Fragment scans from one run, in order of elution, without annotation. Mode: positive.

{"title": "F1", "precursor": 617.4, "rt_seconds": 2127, "peakList": [[617.4, 999], [177.8, 585], [561.9, 558], [316.9, 549], [71.2, 477], [144.9, 477], [456.1, 450], [481.9, 414], [156.1, 405], [531.8, 405], [163.2, 396], [370.2, 396], [405.4, 396], [407.1, 396], [571.4, 396], [614.8, 396], [507.2, 387], [305.2, 378], [355.7, 378], [486.3, 369], [489.3, 360], [570.8, 342]]}

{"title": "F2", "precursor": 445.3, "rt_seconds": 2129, "peakList": [[445.3, 999], [157.5, 300], [92.3, 279], [341.2, 279], [243.3, 268], [441.3, 242], [169.0, 231], [310.0, 231], [332.8, 231], [408.4, 221], [302.9, 210], [399.9, 205], [443.1, 195], [257.1, 184], [312.0, 184], [409.3, 184], [209.1, 179], [357.2, 179], [223.1, 174], [442.2, 152], [247.1, 137], [405.3, 131]]}

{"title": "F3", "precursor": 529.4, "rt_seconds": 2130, "peakList": [[529.4, 999], [227.0, 771], [311.2, 771], [327.3, 757], [529.3, 757], [129.1, 714], [177.0, 714], [157.1, 699], [527.5, 699], [289.2, 685], [121.1, 671], [147.0, 671], [310.3, 614], [489.4, 614], [496.2, 614], [529.3, 614], [354.9, 599], [527.2, 599], [485.3, 585], [529.8, 585], [105.1, 571], [212.6, 571]]}

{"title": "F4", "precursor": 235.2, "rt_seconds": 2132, "peakList": [[235.2, 999], [105.1, 270], [166.1, 261], [235.1, 225], [80.2, 199], [175.1, 199], [235.1, 199], [221.1, 190], [220.1, 186], [149.0, 172], [176.1, 172], [179.1, 172], [113.5, 168], [212.1, 168], [149.0, 159], [120.0, 155], [154.3, 146], [177.1, 146], [106.0, 133], [157.9, 124], [64.0, 119], [198.0, 119]]}

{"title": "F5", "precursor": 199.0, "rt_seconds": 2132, "peakList": [[199.0, 999], [149.0, 730], [131.0, 562], [161.0, 453], [183.0, 445], [126.3, 428], [157.0, 428], [117.1, 403], [131.0, 403], [131.0, 395], [138.0, 395], [124.0, 386], [159.0, 386], [156.0, 378], [190.9, 378], [185.1, 369], [140.9, 353], [145.7, 353], [199.1, 344], [150.0, 327], [182.1, 294], [139.9, 285]]}

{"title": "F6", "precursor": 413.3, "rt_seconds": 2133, "peakList": [[413.3, 999], [377.3, 453], [260.6, 444], [236.2, 416], [367.2, 416], [390.8, 389], [159.8, 370], [300.2, 351], [413.2, 351], [184.1, 342], [297.3, 333], [142.1, 324], [329.2, 324], [357.2, 314], [230.9, 305], [411.2, 305], [273.1, 287], [277.1, 278], [336.9, 278], [245.1, 268], [300.9, 268], [304.1, 268]]}

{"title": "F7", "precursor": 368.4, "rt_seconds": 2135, "peakList": [[368.4, 999], [256.2, 322], [287.3, 300], [257.2, 279], [172.6, 268], [366.2, 268], [55.5, 240], [180.0, 229], [304.9, 229], [366.4, 213], [226.6, 207], [121.1, 202], [217.2, 197], [295.2, 175], [368.4, 169], [350.3, 164], [265.5, 153], [322.2, 142], [283.9, 131], [117.1, 115], [348.3, 104], [85.4, 33]]}

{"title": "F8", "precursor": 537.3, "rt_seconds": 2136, "peakList": [[537.3, 999], [534.4, 448], [156.1, 338], [116.1, 331], [184.1, 310], [185.1, 310], [537.3, 303], [225.1, 289], [264.9, 289], [399.8, 289], [433.8, 289], [495.4, 269], [525.8, 262], [143.1, 255], [221.0, 255], [263.2, 248], [215.1, 241], [383.6, 241], [398.0, 241], [535.3, 227], [282.3, 207], [396.2, 179]]}

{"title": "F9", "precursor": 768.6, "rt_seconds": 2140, "peakList": [[768.6, 999], [341.3, 827], [164.0, 737], [628.5, 663], [629.5, 655], [387.5, 631], [512.3, 590], [627.5, 516], [631.6, 516], [208.0, 500], [271.7, 491], [433.8, 475], [185.1, 467], [142.8, 459], [252.2, 459], [259.2, 450], [462.1, 418], [603.5, 418], [605.5, 401], [385.2, 393], [540.7, 393], [628.6, 393]]}

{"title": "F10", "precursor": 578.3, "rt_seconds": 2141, "peakList": [[578.3, 999], [225.3, 971], [506.4, 943], [364.8, 791], [578.3, 777], [415.5, 721], [136.1, 680], [260.9, 680], [304.9, 624], [205.2, 611], [533.3, 611], [159.0, 569], [377.2, 569], [413.8, 569], [578.4, 569], [121.0, 541], [468.8, 541], [414.3, 527], [508.3, 527], [536.3, 513], [390.7, 500], [447.2, 500]]}

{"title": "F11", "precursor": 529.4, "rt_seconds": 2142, "peakList": [[529.4, 999], [529.3, 681], [164.0, 599], [485.3, 511], [464.3, 459], [292.3, 400], [95.1, 377], [440.3, 377], [227.0, 363], [444.2, 363], [46.8, 355], [365.3, 348], [481.2, 340], [529.8, 340], [390.3, 333], [473.3, 333], [526.8, 333], [366.3, 326], [367.3, 326], [520.8, 326], [273.3, 318], [133.1, 296]]}

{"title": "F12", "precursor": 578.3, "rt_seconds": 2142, "peakList": [[578.3, 999], [493.8, 526], [295.2, 482], [223.7, 438], [294.2, 430], [121.0, 403], [177.1, 403], [415.3, 386], [535.4, 386], [545.8, 377], [264.3, 368], [561.5, 368], [164.0, 359], [578.4, 359], [401.1, 350], [308.9, 324], [468.8, 324], [535.3, 324], [164.9, 315], [400.9, 315], [223.3, 298], [481.4, 289]]}

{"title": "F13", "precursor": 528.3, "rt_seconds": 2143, "peakList": [[528.3, 999], [145.9, 417], [147.0, 393], [525.8, 385], [365.3, 378], [62.3, 370], [525.3, 362], [528.4, 362], [121.0, 346], [233.1, 330], [509.3, 330], [320.9, 322], [497.8, 322], [394.9, 315], [440.9, 315], [389.2, 307], [525.4, 307], [526.3, 307], [142.9, 299], [459.4, 291], [485.3, 291], [232.1, 275]]}

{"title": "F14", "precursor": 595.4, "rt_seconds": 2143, "peakList": [[264.3, 999], [184.1, 775], [595.4, 517], [370.2, 387], [574.5, 387], [257.2, 292], [595.3, 292], [314.6, 279], [527.8, 279], [576.6, 279], [299.0, 272], [501.7, 272], [559.3, 272], [448.8, 265], [273.2, 258], [546.8, 258], [593.2, 258], [360.9, 251], [413.3, 251], [546.2, 251], [591.4, 251], [413.8, 245]]}

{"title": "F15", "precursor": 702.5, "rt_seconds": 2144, "peakList": [[187.1, 999], [547.4, 675], [441.6, 540], [526.8, 486], [700.3, 477], [191.1, 459], [577.5, 414], [355.1, 387], [519.4, 387], [227.0, 378], [364.3, 378], [306.2, 369], [339.2, 369], [563.6, 369], [294.3, 360], [339.3, 360], [439.3, 360], [702.6, 360], [184.1, 351], [343.2, 342], [313.3, 333], [665.4, 333]]}

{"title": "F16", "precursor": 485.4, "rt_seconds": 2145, "peakList": [[485.4, 999], [130.0, 458], [57.0, 361], [389.8, 361], [482.3, 361], [442.2, 354], [465.3, 340], [211.1, 319], [482.3, 319], [485.3, 319], [172.1, 291], [115.8, 284], [443.2, 264], [485.5, 264], [424.3, 257], [464.8, 257], [466.3, 257], [441.2, 236], [465.4, 236], [277.2, 229], [294.9, 229], [341.3, 229]]}

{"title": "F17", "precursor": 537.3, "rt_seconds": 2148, "peakList": [[537.3, 999], [184.1, 804], [520.5, 347], [227.1, 335], [183.7, 311], [354.3, 311], [371.2, 311], [125.0, 299], [284.1, 299], [184.1, 262], [299.1, 256], [537.4, 244], [104.1, 238], [359.7, 231], [500.3, 231], [521.3, 231], [441.3, 225], [466.2, 219], [518.4, 213], [181.1, 207], [440.9, 207], [177.1, 201]]}

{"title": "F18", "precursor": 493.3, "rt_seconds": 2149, "peakList": [[493.3, 999], [184.1, 238], [459.8, 228], [166.1, 221], [243.1, 217], [469.6, 217], [446.9, 210], [301.2, 200], [474.9, 193], [288.9, 186], [181.0, 182], [222.9, 182], [492.9, 182], [444.9, 179], [428.8, 172], [490.3, 172], [240.9, 168], [342.8, 168], [295.1, 165], [356.5, 161], [490.8, 161], [121.1, 158]]}

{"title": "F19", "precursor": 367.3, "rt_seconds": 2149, "peakList": [[168.1, 999], [225.1, 941], [346.3, 903], [241.1, 864], [352.3, 864], [347.2, 826], [110.2, 768], [80.0, 749], [142.0, 749], [328.1, 749], [334.3, 749], [365.1, 730], [365.2, 730], [367.2, 730], [243.2, 711], [335.3, 711], [365.4, 711], [365.2, 672], [331.3, 653], [264.9, 615], [365.3, 615], [282.9, 519]]}

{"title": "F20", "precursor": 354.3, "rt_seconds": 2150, "peakList": [[313.3, 999], [354.3, 963], [331.3, 813], [147.1, 385], [137.8, 331], [300.1, 331], [100.1, 319], [101.0, 313], [340.2, 313], [287.1, 301], [337.3, 301], [96.4, 277], [151.0, 271], [332.3, 271], [240.9, 265], [131.0, 253], [129.1, 247], [146.1, 241], [203.2, 235], [314.3, 235], [296.3, 223], [341.2, 223]]}

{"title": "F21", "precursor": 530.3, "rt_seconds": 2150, "peakList": [[530.3, 999], [528.3, 666], [342.8, 578], [106.9, 508], [526.0, 464], [121.0, 456], [187.1, 438], [438.8, 438], [509.3, 438], [528.3, 429], [390.3, 412], [68.7, 377], [174.1, 333], [361.9, 324], [367.3, 324], [389.3, 324], [373.8, 289], [174.0, 263], [210.0, 263], [506.3, 263], [527.7, 245], [527.5, 228]]}

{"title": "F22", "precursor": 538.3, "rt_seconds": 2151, "peakList": [[184.1, 999], [538.3, 747], [185.1, 414], [498.5, 406], [510.1, 398], [393.1, 382], [283.3, 374], [381.3, 374], [475.8, 374], [99.0, 366], [294.2, 349], [536.4, 349], [254.1, 341], [478.8, 341], [271.0, 333], [507.3, 325], [538.5, 325], [538.6, 325], [534.8, 317], [506.4, 309], [520.8, 309], [311.3, 300]]}

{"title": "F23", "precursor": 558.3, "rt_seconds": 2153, "peakList": [[417.3, 999], [109.1, 345], [72.0, 325], [418.3, 309], [558.3, 304], [355.2, 279], [369.6, 279], [532.9, 274], [490.8, 259], [501.2, 259], [147.0, 249], [556.4, 243], [381.3, 233], [73.4, 223], [277.2, 223], [391.8, 223], [556.2, 223], [412.9, 213], [348.1, 203], [216.0, 198], [317.2, 198], [417.9, 198]]}

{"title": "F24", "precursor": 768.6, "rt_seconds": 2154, "peakList": [[627.5, 999], [766.5, 802], [768.6, 719], [629.5, 545], [389.3, 500], [161.1, 469], [177.1, 401], [689.9, 401], [157.1, 394], [164.0, 371], [189.1, 371], [184.1, 356], [224.1, 356], [669.4, 356], [702.8, 356], [602.6, 340], [674.8, 333], [202.1, 325], [306.9, 318], [764.0, 318], [249.2, 310], [121.0, 303]]}

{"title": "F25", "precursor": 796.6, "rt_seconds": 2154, "peakList": [[184.1, 999], [655.6, 630], [167.1, 459], [795.0, 445], [62.6, 410], [794.5, 410], [741.7, 404], [793.5, 397], [654.6, 390], [796.6, 370], [544.3, 363], [792.5, 363], [656.6, 356], [539.8, 342], [680.3, 342], [794.1, 335], [264.3, 308], [267.3, 308], [634.6, 308], [147.1, 301], [353.3, 301], [219.1, 294]]}

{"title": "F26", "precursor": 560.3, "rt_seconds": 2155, "peakList": [[560.3, 999], [417.3, 585], [147.0, 535], [418.3, 471], [239.3, 363], [131.1, 356], [163.1, 350], [330.9, 344], [445.9, 331], [137.1, 325], [529.3, 318], [398.9, 305], [481.7, 305], [498.8, 299], [280.2, 293], [283.3, 286], [501.3, 286], [165.0, 280], [355.0, 280], [560.5, 280], [134.1, 274], [213.2, 267]]}

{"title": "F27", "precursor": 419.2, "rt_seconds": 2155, "peakList": [[240.9, 999], [370.9, 925], [419.3, 925], [419.2, 906], [417.3, 851], [279.9, 740], [374.9, 740], [212.0, 684], [419.3, 684], [252.2, 666], [331.3, 666], [324.9, 647], [137.0, 611], [358.8, 611], [376.9, 592], [339.2, 555], [379.2, 555], [417.3, 555], [419.5, 537], [321.2, 518], [226.9, 481], [159.4, 370]]}

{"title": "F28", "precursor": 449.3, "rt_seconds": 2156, "peakList": [[449.3, 999], [226.1, 400], [49.5, 300], [170.1, 293], [337.2, 293], [242.9, 287], [121.1, 281], [263.2, 231], [281.3, 231], [411.2, 231], [437.4, 225], [446.2, 225], [447.3, 212], [193.0, 200], [262.9, 200], [396.2, 200], [401.3, 200], [419.2, 200], [447.3, 194], [446.3, 187], [449.4, 175], [284.2, 162]]}

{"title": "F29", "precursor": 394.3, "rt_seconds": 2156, "peakList": [[394.3, 999], [392.3, 366], [149.0, 341], [350.3, 341], [150.0, 316], [392.3, 292], [353.0, 285], [184.1, 279], [259.1, 279], [353.3, 279], [135.1, 267], [325.5, 261], [107.8, 254], [206.1, 254], [116.1, 236], [262.2, 236], [368.8, 236], [387.4, 236], [159.1, 217], [305.9, 217], [299.2, 199], [354.3, 199]]}

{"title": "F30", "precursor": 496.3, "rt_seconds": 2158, "peakList": [[493.3, 999], [355.3, 965], [494.3, 520], [356.3, 374], [494.3, 361], [226.9, 252], [464.3, 243], [496.3, 243], [384.8, 239], [297.8, 235], [177.1, 231], [184.1, 222], [191.1, 218], [224.0, 218], [430.9, 218], [463.8, 210], [229.1, 206], [266.2, 201], [152.8, 189], [475.6, 189], [247.2, 185], [348.2, 185]]}

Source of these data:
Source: Mus musculus
MS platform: maXis
Study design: Mass spectrometry of mouse samples from a maternal immune stimulation model of autism. Samples cover feces, intestine, cecum, brain and serum, plus plant feed and control runs.
Run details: material: intestine
Title: Autism MIA mouse model 20140808
Keywords: proteomics
Repository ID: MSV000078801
